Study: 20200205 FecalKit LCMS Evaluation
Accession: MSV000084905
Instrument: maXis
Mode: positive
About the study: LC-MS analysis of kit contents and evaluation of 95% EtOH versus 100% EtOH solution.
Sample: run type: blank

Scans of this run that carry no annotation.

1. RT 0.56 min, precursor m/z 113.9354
# Peak m/z	abundance %
113.9372	100
90.9170	15
83.0309	7

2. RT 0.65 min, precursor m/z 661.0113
# Peak m/z	abundance %
527.1811	100
528.7271	63
368.3477	60
433.1440	60
609.2532	60
501.8607	57
152.0421	55
266.8018	51
424.0182	49
642.7412	49
551.8049	46
618.3800	46
628.4654	45
387.0153	43
585.7984	43
370.7181	38
569.7433	38
622.8682	37
499.8469	34
573.0629	34
596.9209	34
543.0035	32
268.8893	29
558.0068	28

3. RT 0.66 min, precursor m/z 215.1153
# Peak m/z	abundance %
184.0897	100
206.8873	98
172.0429	86
169.9664	77
196.9328	75
199.0918	75
149.9115	73
173.0843	70
172.9558	68
126.9430	64
190.9795	63
173.9363	59
201.9566	59
190.9617	57
132.9025	50
183.0536	50
191.9711	45
128.9322	43
131.9002	39
166.9364	39

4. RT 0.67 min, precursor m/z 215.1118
# Peak m/z	abundance %
215.1099	100
134.9239	9
173.0879	7
131.9054	6
172.9399	5
125.9600	5
151.0485	5
84.9285	5
177.0058	5
192.9440	5
95.0547	4
148.9883	4
170.9117	4
83.0527	4
113.9144	4
161.9792	4
133.9081	4
168.9961	4
158.0653	4
172.9716	4
173.9249	4
112.9637	3
158.9089	3
190.9297	3
179.9674	3
130.9376	3
132.8706	3
160.9892	3
168.9339	3
154.9178	2

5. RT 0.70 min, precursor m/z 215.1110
# Peak m/z	abundance %
215.1115	100
195.8945	6
173.0816	4
149.9151	4
140.8927	4
133.9003	3
192.8652	3
152.9976	3
159.0618	3
196.9653	3
186.9396	3
125.9603	3
184.1006	3
151.9138	3
131.9023	3
174.9728	3
180.8988	3
179.0826	3
84.9283	2
195.0026	2
166.9227	2
207.9465	2
109.0715	2
92.9365	2
173.9413	2

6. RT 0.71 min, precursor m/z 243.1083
# Peak m/z	abundance %
243.1076	100
215.1108	19
121.0753	14
206.9971	9
204.9227	7
133.9001	7
139.0540	7
158.0631	7
130.9773	6
214.0973	6
143.0347	6
156.9962	6
148.9647	6
133.0627	5
210.8271	5
173.0866	5

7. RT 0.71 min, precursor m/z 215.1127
# Peak m/z	abundance %
215.1112	100
133.0521	9
173.0838	6
95.0568	5
184.9255	5
191.9668	5
131.9059	4
139.8767	4
185.0472	4
112.9639	4
158.0204	4
154.9169	4
172.9357	4
174.9528	4
158.0642	4
172.9619	4
174.0909	4
195.8937	4
205.0022	4
127.9564	4
170.9424	4
151.0932	3
133.9003	3
191.9472	3
125.9604	3
166.9933	3
167.9209	3
186.9514	3
146.9695	3
179.0901	2
198.0811	2

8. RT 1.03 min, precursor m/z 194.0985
# Peak m/z	abundance %
194.0988	100
135.0193	67
99.9569	27
130.9754	16
154.9596	14
133.0668	12
112.9679	10
151.9403	10
134.8975	10
129.9241	9
135.0003	9
136.9947	9
184.9958	8
122.9732	8
158.9396	8
142.9470	7
140.0141	7
152.9258	7
165.0697	6
175.9480	6
111.0866	5
164.9626	5
176.9835	5
164.0185	4
146.9494	4

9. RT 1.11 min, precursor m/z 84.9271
# Peak m/z	abundance %
84.9289	100
85.1105	5

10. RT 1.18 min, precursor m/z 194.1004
# Peak m/z	abundance %
194.0988	100
135.0212	15
93.0402	11
134.9013	10
107.0342	9
136.0243	9
151.0874	8
187.0437	7
171.9426	7
148.9845	6
130.9720	5
177.9667	4

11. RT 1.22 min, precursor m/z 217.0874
# Peak m/z	abundance %
217.0887	100
97.9617	32
176.9843	31
169.9619	15
184.9993	14
168.8967	13
84.9277	12
91.0228	12
190.9826	11
192.9838	10
202.8621	10
98.9447	10
152.1166	9
153.0674	9
194.9955	8
141.9314	8
194.9299	6

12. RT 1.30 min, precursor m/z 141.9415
# Peak m/z	abundance %
97.9397	100
113.9372	50
98.9450	16
131.9505	11
116.9392	11
99.0545	8
96.9415	7
111.9378	5

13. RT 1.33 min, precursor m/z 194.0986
# Peak m/z	abundance %
194.0984	100
135.0185	27
134.9188	10
174.9707	9
164.9715	9
138.0010	8
171.9521	8
152.9108	8
159.0244	7
128.9651	7
124.9938	6
176.9601	6
107.0194	6
132.9767	6
173.0078	6
182.9366	6
176.9959	6
116.9372	5
128.9397	5
155.1044	5
110.9259	5
172.9425	5
141.9490	4
89.0280	4
179.1835	4
152.9347	3
109.9323	3
146.9463	3

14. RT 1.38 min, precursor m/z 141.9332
# Peak m/z	abundance %
97.9404	100
98.9383	15
141.9331	10
113.9559	9
96.9486	9
113.9360	9
109.0137	8
99.9448	7
139.9590	6
125.9471	5

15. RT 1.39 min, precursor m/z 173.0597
# Peak m/z	abundance %
131.9802	100
149.9913	60
173.0574	46
84.9290	39
149.9147	17
131.0103	8
154.9812	8
148.9493	8
159.9530	8
134.8982	7
145.9681	7
136.9047	7
150.9858	7
131.9256	7
144.9386	7
149.9367	7
87.9831	6
133.9033	6
90.8727	6
103.9774	6
131.8989	5

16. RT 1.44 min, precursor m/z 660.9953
# Peak m/z	abundance %
532.9358	100
622.0303	94
621.7928	90
569.0225	81
398.9250	77
562.2810	69
529.6794	65
594.0842	62
468.9536	60
270.9691	54
505.2805	50
512.9443	50
549.2828	48
554.8317	48
538.7809	38
504.8456	37
569.7919	37
483.3437	33
569.8476	33
273.7186	31
519.3853	31
580.0646	31

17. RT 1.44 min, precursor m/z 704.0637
# Peak m/z	abundance %
644.0141	100
645.0159	21
512.4439	6
581.9672	6
688.1828	5
356.2914	5
545.7226	4
586.7349	4
220.9144	4
511.1434	4
623.4365	4
347.9710	4
542.0684	4
602.0280	4
454.8117	3
579.8459	3
547.6312	3
608.9037	3
676.6700	3
480.7451	3
311.9398	3
468.7200	3
685.9810	3
497.9912	3
420.9624	3
547.1120	3
498.9061	3
647.7507	3
572.7361	3
646.0265	2
580.6692	2

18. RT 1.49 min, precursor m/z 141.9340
# Peak m/z	abundance %
97.9408	100
113.9346	32
141.9337	16
84.0579	10
131.9512	9
123.9442	8
97.9655	8
108.9323	7
84.9278	6
109.9953	5

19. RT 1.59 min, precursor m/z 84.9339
# Peak m/z	abundance %
84.9286	100
84.0118	5

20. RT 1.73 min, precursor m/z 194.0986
# Peak m/z	abundance %
194.0977	100
135.0208	21
136.0235	10
152.9644	5
147.9860	5
170.9536	5
171.9362	5
187.9828	5
153.9223	4
87.0132	4

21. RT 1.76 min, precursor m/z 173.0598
# Peak m/z	abundance %
131.9781	100
149.9927	72
173.0597	39
84.9265	39
90.8736	14
103.9763	12
112.9652	12
134.0121	11
148.9993	9
132.9816	8
131.9047	7
155.0551	7
140.9150	7
144.9764	6
112.9818	6
127.0476	6
126.9103	4

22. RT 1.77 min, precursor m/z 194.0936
# Peak m/z	abundance %
135.0189	100
136.0257	53
180.9500	41
148.9524	32
129.9536	31
163.0034	30
170.9555	27
112.9607	27
139.9775	25
152.9355	24
174.9181	24
151.9397	16
107.9282	13

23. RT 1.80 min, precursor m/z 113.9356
# Peak m/z	abundance %
113.9361	100
90.9161	19
108.9308	6
82.9490	4

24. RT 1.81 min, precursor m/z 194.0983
# Peak m/z	abundance %
194.0996	100
135.0188	26
138.9825	10
152.9250	9
170.9513	9
123.9318	8
181.0618	8
179.1288	7
177.0411	7
188.9554	7
146.9516	6
151.0499	6
139.9772	6
176.9885	6
131.9037	4
112.9615	3

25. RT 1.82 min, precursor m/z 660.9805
# Peak m/z	abundance %
468.1234	100
651.0222	96
568.2856	93
606.3428	91
619.7664	91
391.2694	80
466.0776	80
641.9968	78
493.2466	72
328.7867	67
339.8155	67
287.9461	65
623.0253	65
354.8695	63
456.9219	63
544.2443	59
547.0521	57
640.8502	54
617.9563	52
619.1917	52
640.9926	48
641.7580	48
514.7775	41
609.9730	41
644.7142	39
433.6943	35

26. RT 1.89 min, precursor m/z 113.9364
# Peak m/z	abundance %
113.9375	100
90.9203	33
100.9157	10
99.9661	7

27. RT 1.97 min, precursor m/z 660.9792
# Peak m/z	abundance %
412.7414	100
561.9680	96
446.6864	92
572.7923	90
543.8444	71
420.4218	69
90.9477	65
298.8417	65
330.8300	65
343.2265	63
242.8602	61
248.0864	61
478.9881	61
527.0163	61
554.9174	59
560.8085	55
580.8046	55
622.0152	53
528.3958	51
539.3173	51
573.1726	51
623.1474	51
622.0878	47
474.8841	45
570.7191	45
532.1009	41
571.7312	41
657.9736	39

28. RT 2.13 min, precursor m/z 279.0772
# Peak m/z	abundance %
279.0768	100
204.0239	29
155.9922	22
92.0178	14
124.0590	13
235.9158	13
195.8931	13
123.0572	13
195.8692	12
187.0952	11
132.9476	11
243.1137	10
82.9487	10
186.0101	10
167.8986	9
127.0474	9
213.1017	9
214.0965	9
277.1992	9
217.0048	9
108.0230	8
218.0919	8
228.9377	8
230.8855	8
177.0883	8
112.9630	8
243.9622	8
213.9041	8
247.9551	8
80.9171	7
175.0535	7
259.1100	7
186.9739	7
125.0621	7
277.1335	7
200.8913	6

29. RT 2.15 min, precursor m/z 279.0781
# Peak m/z	abundance %
279.0779	100
124.0606	26
204.0252	20
155.9891	16
186.0148	15
108.0153	6
213.0950	5
92.0180	4
205.0353	3
156.9936	3
125.0658	2
229.9841	2
231.9195	2
94.0336	2
219.0446	2
124.9962	1
238.0564	1
232.9338	1
257.9512	1
268.0458	1
169.1396	1
80.0160	1
196.8344	1
107.0320	1
175.0177	1
242.7790	1
137.0013	1
156.1733	1
165.0498	1
157.9830	1
187.0149	1
189.0342	1
220.9102	1
126.0719	1
214.0956	1
233.1047	1

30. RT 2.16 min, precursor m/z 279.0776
# Peak m/z	abundance %
279.0780	100
124.0610	20
155.9884	19
204.0263	19
186.0133	15
108.0159	6
92.0192	6
213.0946	3
187.0192	2
205.0287	1
125.0647	1
109.0193	1
93.0242	1
122.0449	1
206.0238	1
156.9916	1
198.0671	1
95.0294	1
196.0639	1

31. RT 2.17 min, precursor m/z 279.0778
# Peak m/z	abundance %
279.0782	100
124.0614	21
204.0261	18
186.0130	18
155.9893	17
108.0168	7
92.0189	5
213.0952	4
122.0452	2
205.0264	2
156.9911	1
125.0641	1
187.0169	1
93.0247	1
188.0116	1
123.0524	1
109.0200	1
206.0190	1
214.0974	1

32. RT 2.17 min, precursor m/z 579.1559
# Peak m/z	abundance %
301.0614	100
302.0675	18
303.0566	18
319.8188	5
471.9666	4
267.1021	4
564.3013	4
404.7906	4
450.8267	4
506.5024	4
388.8217	3
458.8663	3
361.0345	3
384.7799	3
195.0780	3
387.8618	3
452.4765	3
454.8782	3
493.9409	3
207.9933	3
226.8757	3
323.0381	3
448.8067	3
249.0910	3
494.2957	3
417.1430	3
511.9490	3
371.0620	2
313.8201	2
538.8224	2
223.9424	2
343.0979	2
381.0223	2
451.7885	2
455.9973	2
484.9994	2

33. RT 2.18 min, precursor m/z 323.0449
# Peak m/z	abundance %
323.0450	100
265.0894	24
188.0152	22
209.9010	17
235.8652	16
317.0257	15
183.9883	14
277.9637	12
193.0657	12
99.0122	11
177.8764	11
241.1350	10
312.0411	10
99.9592	10
234.0117	10
111.9534	9
163.0499	9
277.0816	9
301.0698	9
321.1537	7
180.1045	7
218.8515	7
202.8245	6
196.9946	5

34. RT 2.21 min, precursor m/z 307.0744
# Peak m/z	abundance %
307.0755	100
124.0601	16
125.0606	9
199.9073	7
209.8597	7
277.0539	6
100.9629	6
191.9621	6
189.0681	5
204.0283	5
266.9009	5
186.0015	5
96.0385	4
108.0188	4
184.9870	4
241.0926	4
107.0316	4
163.1307	4
221.0861	4
162.8931	4
213.0987	4
183.9835	4
187.0196	4
242.8586	3
253.0533	3
282.8947	3
212.0899	3
289.1700	2
152.0254	2

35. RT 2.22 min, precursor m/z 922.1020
# Peak m/z	abundance %
301.0613	100
588.8872	16
303.0778	15
575.0105	15
651.4985	14
694.9667	14
129.0283	12
491.0500	12
645.0433	12
791.8054	12
434.1299	11
847.0686	11
323.0648	10
737.5008	10
359.8167	10
691.0464	10
771.7344	10
301.1273	9
617.6720	9
853.4940	9
622.0402	9
646.9525	9
714.5917	9
793.7642	9
342.0922	9
385.0137	9
594.8003	9
698.8802	9
749.4683	9
751.5983	9
237.1017	8
618.6816	8
754.8382	8
238.8758	8
758.7140	8
874.7776	8

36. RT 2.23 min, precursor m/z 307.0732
# Peak m/z	abundance %
307.0739	100
282.9254	10
183.9854	10
154.9310	7
120.0172	7
243.9711	7
249.1288	7
125.0637	6
280.0790	5
87.0478	5
222.8784	5
290.9305	5
241.8514	5
288.9511	5
301.0788	5
122.0455	5
140.8937	5
148.0301	5
231.8503	5
277.1541	5
305.1860	5
191.0038	4
246.9634	4
266.9439	4
305.1480	4
80.9162	4
242.8434	4
279.0797	4
197.0251	4
81.0111	4
247.0350	3
206.0292	3
207.8976	3
240.8667	3
252.0389	3

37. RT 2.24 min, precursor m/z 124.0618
# Peak m/z	abundance %
124.0611	100
84.9277	16
83.0290	6
87.9895	3
83.9488	2
91.9531	2
97.0417	2
106.9774	2
113.9330	2
96.9991	2
105.9770	2
80.9652	2
81.9451	2
108.0287	2
92.0071	2
90.9182	2
99.9218	2
122.0674	1
81.0377	1

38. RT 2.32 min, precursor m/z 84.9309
# Peak m/z	abundance %
84.9297	100
84.0123	21

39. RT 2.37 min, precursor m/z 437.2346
# Peak m/z	abundance %
437.2293	100
336.9104	25
296.0499	18
261.2928	16
397.1153	16
174.8630	16
282.8134	14
237.0954	14
158.8873	13
376.9994	13
389.9305	13
84.9273	13
131.9808	13
300.9744	12
218.0088	12
349.1058	12
280.9232	12
389.4789	11
389.6503	11
383.8863	11
418.0196	11
340.0609	11
340.9301	11
293.0332	10
269.9218	10
312.8867	10
394.8973	10
235.9852	10
180.9975	9
263.8842	9
359.9542	9
386.1334	9
183.8526	9
260.9384	9
394.7197	9
415.9381	9

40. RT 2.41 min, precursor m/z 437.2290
# Peak m/z	abundance %
437.2312	100
350.8831	20
361.3570	16
292.8981	16
339.9131	13
356.6929	13
410.8701	13
244.9794	12
247.8666	12
310.8782	12
328.8814	12
353.1478	12
413.9669	12
332.9377	11
339.8353	11
403.9836	11
188.8384	10
321.8280	10
344.8742	10
390.2933	10
188.9322	9
340.1950	9
362.9105	9
178.8917	8
338.9702	8
368.9200	8
80.9164	8
180.9946	8
383.8141	8
393.4034	8
250.9555	8
390.8949	8
342.1343	7
406.8662	7
413.4740	7
177.0066	7
